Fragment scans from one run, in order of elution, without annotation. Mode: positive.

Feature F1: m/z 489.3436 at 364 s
489.338, 999
486.377, 285
487.392, 274
487.353, 230
451.314, 205
266.883, 201
217.053, 187
371.162, 183
401.156, 183
453.320, 183
202.150, 179
428.187, 179
240.074, 176
305.676, 176
105.069, 172
88.102, 168
240.185, 168
405.260, 168
369.151, 165
427.109, 161
351.137, 157
406.158, 157
454.236, 157
400.184, 154
424.181, 154
130.040, 150
237.154, 150
390.155, 150

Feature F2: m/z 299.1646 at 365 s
299.164, 999
297.201, 398
297.090, 364
233.232, 358
283.223, 297
282.286, 270
220.210, 250
220.993, 250
232.057, 236
242.216, 230
263.235, 230
271.120, 230
223.209, 216
262.232, 216
238.062, 203
283.260, 203
297.118, 149
253.194, 142
135.117, 135
295.840, 108
297.252, 108

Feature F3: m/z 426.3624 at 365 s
322.310, 999
323.312, 553
307.261, 469
365.132, 332
95.101, 243
375.237, 243
99.044, 221
255.972, 217
271.143, 217
109.101, 212
403.231, 212
358.146, 203
387.220, 203
335.157, 199
307.191, 190
227.977, 181
368.139, 181
239.236, 177
263.235, 172
424.336, 172
386.711, 168
121.103, 164
384.191, 159
409.107, 159
339.338, 155
423.395, 155
424.272, 150
260.003, 146

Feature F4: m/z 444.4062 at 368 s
444.404, 999
146.124, 145
265.137, 93
322.344, 86
134.995, 83
441.295, 80
283.247, 76
385.143, 76
398.263, 76
382.391, 75
121.085, 73
269.984, 73
377.213, 73
376.205, 70
188.151, 68
442.818, 68
354.273, 66
338.378, 65
385.180, 65
389.345, 65
339.188, 60
442.265, 58
312.241, 57
421.288, 57
361.305, 55
383.259, 55
441.203, 55
243.888, 53

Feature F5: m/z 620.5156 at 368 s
620.507, 999
396.204, 415
244.815, 390
297.183, 371
339.166, 352
374.212, 346
439.203, 327
514.515, 327
308.951, 320
448.915, 302
332.677, 295
426.405, 295
439.349, 295
427.392, 283
526.990, 283
215.130, 270
277.221, 264
473.198, 264
325.191, 258
351.126, 258
487.337, 258
241.136, 251
424.333, 251
208.202, 245
451.309, 245
475.708, 245
516.752, 245
519.329, 245

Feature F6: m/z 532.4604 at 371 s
532.458, 999
338.342, 139
245.137, 133
471.323, 123
529.347, 123
308.361, 92
160.139, 89
176.124, 89
357.134, 89
271.793, 86
114.085, 84
246.216, 84
274.134, 84
287.152, 84
320.237, 84
472.313, 82
473.754, 82
474.261, 82
489.745, 82
444.202, 80
185.985, 77
187.149, 77
307.265, 77
382.357, 77
255.225, 75
490.150, 75
175.119, 72
285.159, 72

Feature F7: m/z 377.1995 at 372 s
297.241, 999
298.245, 305
375.245, 127
165.799, 124
345.204, 118
161.978, 115
214.145, 113
121.098, 106
348.209, 104
254.136, 97
218.242, 95
318.086, 93
145.981, 90
157.930, 90
349.183, 90
375.350, 88
251.118, 86
319.219, 79
227.064, 77
300.114, 75
375.283, 75
336.157, 72
159.975, 68
335.180, 68
210.160, 66
335.151, 61
374.378, 61
297.122, 56

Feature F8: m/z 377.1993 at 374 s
297.240, 999
155.090, 290
240.056, 290
331.687, 284
341.284, 278
298.242, 272
332.198, 272
333.673, 272
214.833, 255
227.112, 238
375.243, 221
207.930, 216
127.077, 204
375.129, 199
330.170, 187
357.217, 170
293.210, 142
291.189, 136
375.280, 57

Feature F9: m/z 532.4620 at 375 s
532.456, 999
132.102, 182
338.334, 155
334.699, 144
438.195, 127
437.185, 123
529.357, 119
339.353, 116
366.148, 116
530.346, 112
146.117, 104
227.109, 104
183.154, 100
384.687, 99
413.281, 99
269.182, 97
317.135, 97
431.199, 93
113.088, 91
212.068, 91
396.272, 91
401.256, 91
185.096, 89
267.173, 89
296.939, 85
495.265, 85
518.469, 85
144.077, 83

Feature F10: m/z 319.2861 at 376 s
317.211, 999
209.756, 315
317.106, 297
299.190, 291
275.153, 285
133.086, 274
285.979, 268
151.098, 250
131.067, 244
123.080, 226
304.237, 226
188.130, 214
257.248, 214
317.280, 214
107.094, 202
262.184, 190
121.081, 172
303.224, 137
153.167, 101

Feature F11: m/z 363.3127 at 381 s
347.195, 999
109.063, 966
232.076, 899
309.183, 816
114.877, 799
161.902, 749
302.217, 749
259.224, 733
169.199, 699
309.687, 699
147.077, 666
142.166, 616
319.276, 616
361.237, 616
267.225, 416

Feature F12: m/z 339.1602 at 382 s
210.168, 999
155.038, 945
221.035, 945
235.114, 874
324.324, 838
142.938, 749
257.091, 731
296.172, 642
248.109, 607
144.848, 589
337.099, 589
249.204, 500
116.043, 107

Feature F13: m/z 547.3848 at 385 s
547.378, 999
545.345, 387
160.128, 261
544.309, 171
431.278, 149
543.979, 143
346.277, 140
413.167, 140
331.214, 138
470.251, 132
408.348, 129
443.296, 129
364.221, 126
413.195, 126
155.097, 123
238.830, 123
269.145, 123
231.061, 118
250.154, 118
494.194, 115
245.140, 112
391.198, 112
477.191, 112
346.240, 107
398.358, 107
399.351, 107
407.347, 107
426.111, 107

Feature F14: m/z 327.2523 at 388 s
327.250, 999
325.325, 113
285.283, 112
207.794, 89
233.229, 75
251.076, 75
294.216, 74
271.134, 72
175.153, 67
283.206, 67
290.015, 67
143.970, 62
160.984, 62
225.110, 62
245.065, 62
133.078, 61
180.145, 61
267.202, 61
155.047, 59
268.198, 59
293.124, 59
161.125, 58
178.990, 58
283.823, 58
325.238, 58
105.071, 57
214.189, 57
131.026, 55

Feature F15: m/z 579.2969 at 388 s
576.280, 999
577.279, 629
301.138, 398
577.334, 230
142.940, 199
194.050, 165
279.807, 156
371.238, 152
168.103, 149
357.243, 143
577.458, 140
177.132, 137
417.238, 137
166.099, 134
279.175, 134
335.237, 134
386.105, 134
419.391, 134
239.091, 131
298.234, 131
372.159, 131
376.981, 131
407.097, 131
576.478, 131
239.166, 128
297.221, 128
561.190, 128
370.943, 125

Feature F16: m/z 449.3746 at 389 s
449.373, 999
283.166, 201
365.136, 198
383.186, 153
198.828, 141
119.919, 135
447.412, 130
167.147, 128
249.194, 128
349.171, 120
408.230, 120
301.180, 118
446.422, 115
184.076, 110
308.008, 110
346.294, 108
366.133, 108
152.081, 105
401.682, 105
405.356, 105
416.210, 105
204.981, 103
271.966, 103
347.303, 103
258.779, 100
391.186, 98
421.918, 98
223.129, 95

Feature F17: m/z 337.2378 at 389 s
337.237, 999
320.953, 476
83.873, 396
207.135, 380
171.097, 357
273.182, 349
295.167, 333
255.174, 325
291.186, 254
335.222, 238
292.199, 230
279.068, 222
294.261, 214
230.964, 40

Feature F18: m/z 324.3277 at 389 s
324.328, 999
207.115, 257
287.152, 213
265.238, 209
283.146, 201
204.996, 194
322.245, 194
159.115, 186
294.277, 186
105.070, 170
277.216, 170
177.054, 162
127.037, 158
227.163, 158
289.257, 158
312.720, 158
104.059, 142
264.266, 142
130.071, 130
265.270, 126
279.151, 115
207.144, 95
213.796, 55
238.733, 20

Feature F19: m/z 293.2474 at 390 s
293.244, 999
160.133, 571
161.057, 142
116.006, 130
161.140, 128
98.097, 114
222.081, 107
140.977, 104
211.026, 102
233.174, 102
102.089, 95
291.152, 95
291.196, 95
277.211, 90
162.135, 85
291.240, 83
233.147, 78
188.198, 73
197.156, 73
163.140, 69
162.990, 47
162.797, 40

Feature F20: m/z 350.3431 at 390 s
350.339, 999
309.317, 251
307.167, 231
176.216, 212
161.120, 208
147.118, 193
259.003, 189
309.347, 189
105.071, 177
157.099, 174
227.058, 158
305.175, 158
335.336, 154
125.106, 147
127.084, 139
197.170, 139
137.021, 131
142.933, 131
227.757, 123
168.995, 116
217.041, 108
260.180, 108
228.172, 100
187.794, 66

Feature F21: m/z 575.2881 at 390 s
575.283, 999
495.387, 184
142.937, 113
495.319, 107
471.326, 105
287.146, 104
573.387, 102
351.228, 96
187.092, 93
455.338, 93
265.109, 85
572.154, 85
343.200, 82
324.245, 80
195.065, 78
101.061, 75
190.095, 75
215.090, 75
241.106, 74
247.104, 72
144.075, 69
538.235, 69
573.321, 67
257.256, 66
290.199, 66
325.217, 66
335.144, 66
260.309, 64

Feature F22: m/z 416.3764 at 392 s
416.374, 999
283.262, 301
297.277, 120
284.265, 36
359.255, 29
297.342, 28
402.677, 26
299.907, 24
220.831, 23
379.281, 23
282.932, 22
120.095, 21
352.707, 20
384.813, 20
171.942, 19
175.151, 19
342.286, 19
343.237, 19
356.296, 19
372.076, 19
119.086, 19
359.307, 19
367.369, 19
373.163, 19
187.075, 18
393.083, 18
414.349, 18
134.074, 18

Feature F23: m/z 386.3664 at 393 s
386.362, 999
297.281, 367
324.325, 187
318.700, 142
98.104, 140
329.181, 130
284.149, 125
240.726, 120
254.841, 120
300.152, 117
329.213, 112
298.286, 110
325.325, 110
169.122, 105
381.206, 102
88.911, 100
228.103, 100
227.059, 95
325.361, 95
90.919, 90
199.140, 87
325.228, 87
384.343, 87
178.785, 85
297.225, 85
384.315, 85
284.273, 82
283.254, 80

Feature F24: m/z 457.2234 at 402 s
457.218, 999
455.306, 113
377.328, 109
455.267, 95
236.147, 93
441.347, 73
455.366, 73
395.251, 72
454.292, 67
147.065, 66
173.081, 65
291.244, 65
363.724, 65
397.326, 65
424.264, 65
341.233, 63
387.339, 63
411.317, 63
142.937, 60
259.898, 60
376.998, 60
453.796, 60
147.111, 59
175.045, 59
225.096, 59
275.110, 57
442.330, 57
339.273, 56

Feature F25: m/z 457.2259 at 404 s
457.220, 999
121.098, 888
397.163, 646
387.176, 605
442.346, 585
231.212, 434
455.300, 424
155.097, 414
227.974, 414
419.196, 414
161.128, 394
187.119, 394
328.116, 394
437.329, 394
142.940, 383
326.312, 373
438.332, 373
145.066, 363
455.200, 363
341.266, 353
351.280, 353
439.371, 353
222.974, 343
315.182, 343
107.007, 333
323.120, 333
455.336, 323
441.311, 313

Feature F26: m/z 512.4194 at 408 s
495.388, 999
512.412, 513
451.357, 297
301.270, 247
327.201, 210
133.086, 179
496.388, 174
265.165, 164
221.143, 129
469.215, 115
471.214, 111
177.114, 110
509.392, 102
509.303, 92
133.117, 84
395.259, 82
497.388, 79
415.196, 73
167.176, 68
293.244, 67
317.167, 67
453.363, 65
169.194, 64
223.004, 64
237.182, 64
179.128, 63
398.283, 63
246.097, 62

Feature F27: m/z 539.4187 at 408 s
474.347, 999
199.123, 849
537.312, 690
400.331, 583
402.896, 575
451.354, 557
227.142, 548
397.168, 548
453.334, 548
102.067, 539
403.212, 539
502.382, 521
257.249, 495
537.731, 495
539.418, 486
318.167, 477
327.200, 477
371.223, 477
430.101, 460
407.336, 451
473.348, 442
148.989, 433
303.242, 424
417.267, 424
177.111, 416
221.139, 416
241.217, 416
537.510, 416

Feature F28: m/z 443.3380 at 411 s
443.334, 999
385.184, 32
277.216, 29
365.155, 28
383.186, 27
352.250, 25
369.312, 25
441.279, 25
273.123, 24
355.226, 24
440.340, 24
145.831, 23
383.172, 23
441.454, 23
133.101, 22
309.279, 22
369.194, 22
432.109, 22
289.937, 21
308.347, 21
423.223, 21
428.105, 21
441.317, 21
207.069, 20
360.394, 20
409.272, 20
440.297, 20
152.086, 20

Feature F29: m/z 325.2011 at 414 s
266.026, 999
187.127, 865
249.220, 775
108.077, 731
291.071, 731
269.128, 656
115.070, 611
141.133, 611
83.111, 596
285.280, 581
219.210, 477
310.353, 462
319.155, 462
292.264, 447
279.235, 432
307.219, 417
320.857, 417
115.110, 358
322.810, 343
249.116, 313
259.840, 238
268.982, 179
171.219, 164
123.879, 75
264.021, 75

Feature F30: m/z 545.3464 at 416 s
329.209, 999
545.341, 977
330.216, 462
387.249, 462
465.369, 327
283.174, 300
371.221, 252
379.715, 225
149.133, 207
386.263, 207
542.294, 199
279.315, 195
500.274, 192
142.083, 188
541.837, 184
303.191, 180
310.268, 180
327.229, 180
234.190, 176
543.381, 176
543.752, 176
234.160, 173
501.294, 173
516.517, 173
543.314, 173
377.221, 169
392.123, 169
403.231, 169

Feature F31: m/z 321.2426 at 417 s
321.240, 999
141.090, 408
319.145, 408
212.207, 394
241.888, 380
279.155, 380
281.200, 359
177.127, 352
247.197, 324
237.004, 317
276.200, 317
277.226, 317
160.135, 289
145.109, 274
149.094, 274
151.111, 274
246.231, 267
109.066, 253
155.151, 246
258.197, 246
215.136, 239
275.216, 232
252.166, 225
304.223, 204
275.199, 190
275.206, 176
214.002, 169
318.234, 141

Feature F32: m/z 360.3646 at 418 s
360.361, 999
91.051, 79
340.345, 48
91.010, 47
308.239, 47
299.204, 46
147.134, 46
185.031, 46
268.303, 44
350.132, 43
318.153, 41
342.315, 41
343.218, 41
133.082, 40
153.103, 40
175.153, 40
231.206, 40
111.116, 38
162.074, 37
189.164, 37
244.212, 37
123.115, 36
279.162, 33
358.366, 33
175.126, 32
218.192, 32
281.244, 32
245.221, 31

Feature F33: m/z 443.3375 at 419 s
443.334, 999
191.189, 55
409.253, 48
441.326, 43
156.035, 42
219.066, 42
441.300, 42
219.131, 41
223.102, 41
385.331, 40
147.101, 39
77.102, 39
95.083, 39
167.140, 38
237.182, 38
409.341, 38
441.238, 38
145.092, 37
315.259, 37
351.761, 37
359.190, 37
227.061, 36
364.365, 36
399.213, 36
265.251, 35
265.705, 35
280.197, 34
425.371, 34

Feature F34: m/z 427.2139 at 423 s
427.210, 999
142.939, 110
311.289, 109
311.295, 97
425.217, 88
309.316, 83
135.884, 82
336.891, 78
355.252, 78
371.215, 76
389.189, 75
231.070, 71
409.208, 71
398.371, 68
151.096, 66
275.267, 65
295.187, 65
303.235, 65
409.357, 64
425.278, 64
309.264, 62
327.200, 62
351.246, 62
384.149, 62
227.004, 61
397.712, 61
237.053, 59
359.225, 59

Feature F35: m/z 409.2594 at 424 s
409.256, 999
378.332, 111
199.120, 100
407.212, 93
179.185, 90
393.153, 90
194.897, 85
374.375, 85
401.743, 85
373.316, 83
117.085, 81
372.260, 81
105.940, 78
327.283, 78
232.865, 74
257.050, 74
333.186, 73
357.428, 73
281.124, 71
323.217, 69
337.157, 69
153.027, 67
353.731, 67
261.189, 66
347.252, 66
297.163, 64
235.130, 62
291.234, 61

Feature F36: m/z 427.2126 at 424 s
427.208, 999
142.940, 107
93.069, 72
253.308, 68
274.187, 65
425.354, 65
115.076, 62
311.296, 61
412.367, 61
124.124, 59
200.065, 56
389.178, 56
339.207, 54
425.286, 54
413.920, 52
109.066, 51
324.317, 51
347.093, 51
366.915, 51
309.320, 48
390.184, 48
139.145, 47
347.248, 47
213.037, 45
110.867, 44
207.101, 44
409.303, 42
425.215, 40

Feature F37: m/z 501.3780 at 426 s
501.372, 999
499.372, 439
498.362, 91
123.007, 76
108.089, 70
329.192, 69
144.071, 64
106.052, 61
253.144, 61
356.247, 61
357.202, 61
359.198, 61
186.852, 60
253.188, 60
254.977, 60
323.200, 60
326.191, 57
243.122, 56
269.172, 56
438.183, 54
455.298, 54
483.341, 54
130.060, 53
442.912, 53
443.180, 53
172.069, 52
193.123, 52
271.190, 52

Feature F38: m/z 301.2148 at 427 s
301.213, 999
111.114, 210
283.264, 199
153.116, 181
299.177, 163
240.229, 159
179.988, 148
263.232, 148
229.033, 145
283.096, 145
237.115, 141
267.154, 141
285.230, 141
151.142, 138
156.093, 134
223.207, 130
285.943, 130
220.219, 123
299.346, 112
263.885, 98
237.222, 94
153.005, 83
164.153, 58
265.015, 33

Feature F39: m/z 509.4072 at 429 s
507.330, 999
507.369, 881
271.266, 634
442.719, 634
330.214, 612
507.216, 569
123.115, 559
443.070, 559
421.093, 537
434.284, 526
175.119, 505
439.296, 505
454.309, 505
210.113, 494
258.155, 483
328.199, 483
337.271, 483
177.111, 473
178.105, 473
256.065, 473
509.403, 473
127.150, 462
395.037, 462
470.032, 451
228.238, 440
415.257, 440
183.863, 430
210.160, 430

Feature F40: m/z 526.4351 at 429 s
526.432, 999
313.214, 847
524.337, 666
465.385, 543
509.395, 521
273.172, 492
221.142, 470
146.091, 456
166.092, 427
521.646, 405
178.118, 391
193.106, 391
312.140, 384
210.261, 369
250.809, 369
419.257, 369
368.907, 362
500.470, 362
177.113, 355
302.179, 355
388.259, 355
524.804, 355
253.188, 340
410.284, 340
109.099, 333
129.924, 333
169.101, 333
271.258, 333

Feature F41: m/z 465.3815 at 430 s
463.340, 999
385.273, 815
133.083, 662
287.186, 652
258.181, 640
87.968, 630
388.267, 565
373.724, 554
417.255, 543
418.129, 510
177.107, 500
284.172, 500
409.212, 489
421.253, 489
283.220, 478
404.280, 478
311.258, 467
369.297, 467
281.187, 456
283.177, 456
111.116, 434
308.781, 434
399.011, 434
111.076, 423
227.232, 423
330.015, 423
357.236, 423
421.342, 423

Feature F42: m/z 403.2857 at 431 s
401.314, 999
403.280, 522
401.383, 275
312.297, 201
340.175, 201
230.152, 197
228.897, 181
325.271, 160
360.153, 156
255.231, 144
400.315, 144
387.209, 123
283.267, 119
364.962, 119
323.189, 111
269.076, 107
344.277, 95
401.224, 82
310.195, 66
311.286, 66

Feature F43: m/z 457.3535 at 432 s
457.352, 999
265.183, 89
424.277, 86
454.304, 83
199.199, 80
193.159, 77
377.725, 77
111.053, 68
270.112, 68
403.300, 68
455.315, 67
313.189, 64
387.260, 62
329.235, 61
237.213, 58
391.187, 58
455.375, 58
235.206, 56
439.309, 56
441.422, 56
450.175, 56
440.360, 54
309.351, 53
437.296, 53
455.464, 51
455.264, 50
251.124, 48
455.417, 48

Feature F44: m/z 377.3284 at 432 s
377.327, 999
133.085, 814
195.122, 471
177.110, 333
355.245, 271
118.045, 262
229.096, 262
119.086, 252
327.119, 243
161.131, 233
337.129, 224
375.097, 224
237.133, 214
255.219, 209
337.083, 209
183.206, 200
312.193, 190
303.052, 185
375.192, 176
197.123, 171
168.933, 166
375.149, 166
251.181, 162
329.275, 162
219.096, 157
314.892, 157
272.144, 152
317.107, 143

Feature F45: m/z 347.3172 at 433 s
345.240, 999
155.112, 921
345.166, 890
142.848, 672
289.270, 672
98.977, 656
302.276, 593
319.973, 562
151.095, 484
345.078, 469
214.967, 406
257.995, 406
345.341, 406
229.189, 390
221.059, 94

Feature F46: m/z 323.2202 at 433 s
323.219, 999
127.079, 140
162.213, 117
230.200, 109
125.131, 107
181.161, 102
277.209, 102
281.080, 100
307.059, 97
142.083, 93
275.196, 93
263.193, 90
321.245, 83
115.953, 81
321.174, 78
261.202, 74
303.155, 74
251.160, 33
199.126, 26
200.251, 21
272.719, 12

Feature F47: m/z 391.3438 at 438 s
195.116, 999
132.083, 613
176.147, 602
278.215, 590
332.964, 568
345.193, 534
389.224, 522
348.190, 511
388.251, 511
389.262, 511
141.166, 500
257.241, 488
378.757, 488
175.851, 454
219.936, 431
257.187, 431
127.155, 420
283.240, 420
285.280, 420
241.254, 397
335.267, 397
389.193, 397
133.086, 363
151.914, 363
327.341, 363
241.223, 341
389.307, 329
297.265, 307

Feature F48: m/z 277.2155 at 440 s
277.216, 999
151.061, 604
268.163, 604
248.159, 516
269.017, 516
275.156, 494
121.103, 483
229.057, 483
255.120, 483
275.109, 439
96.995, 406
196.032, 395
209.079, 395
237.123, 395
216.953, 187
210.185, 55

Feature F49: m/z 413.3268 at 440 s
411.280, 999
411.343, 817
266.887, 726
381.295, 688
336.310, 635
293.172, 610
301.173, 610
286.249, 584
333.898, 584
131.072, 571
136.121, 571
177.107, 571
133.082, 558
233.079, 558
353.218, 558
376.383, 558
389.169, 558
119.094, 545
353.270, 545
411.381, 545
198.996, 519
223.060, 506
264.988, 506
239.150, 493
302.777, 493
313.178, 480
337.263, 480
368.349, 480

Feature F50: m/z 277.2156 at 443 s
123.113, 999
121.101, 678
93.069, 587
243.210, 566
261.218, 489
235.096, 384
255.126, 356
107.083, 342
219.213, 335
223.168, 321
275.110, 314
121.068, 300
98.862, 293
165.054, 293
217.192, 286
219.013, 286
119.088, 272
230.149, 272
135.101, 265
167.104, 259
135.081, 230
267.280, 84

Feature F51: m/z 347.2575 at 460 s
347.255, 999
345.238, 92
309.750, 81
128.950, 80
298.055, 64
196.869, 61
257.111, 57
265.909, 57
274.144, 54
337.340, 51
248.231, 50
325.199, 47
225.134, 46
335.901, 46
234.093, 41
345.285, 38
227.091, 33
306.108, 33
101.891, 7

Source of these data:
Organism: Homo sapiens
Acquired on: maXis
Extract: ethanol-water (1:1)
Method: electrospray ionization (positive), C18 reverse phase, maXis Impact
Material: skin swab
Clinical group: healthy
Title: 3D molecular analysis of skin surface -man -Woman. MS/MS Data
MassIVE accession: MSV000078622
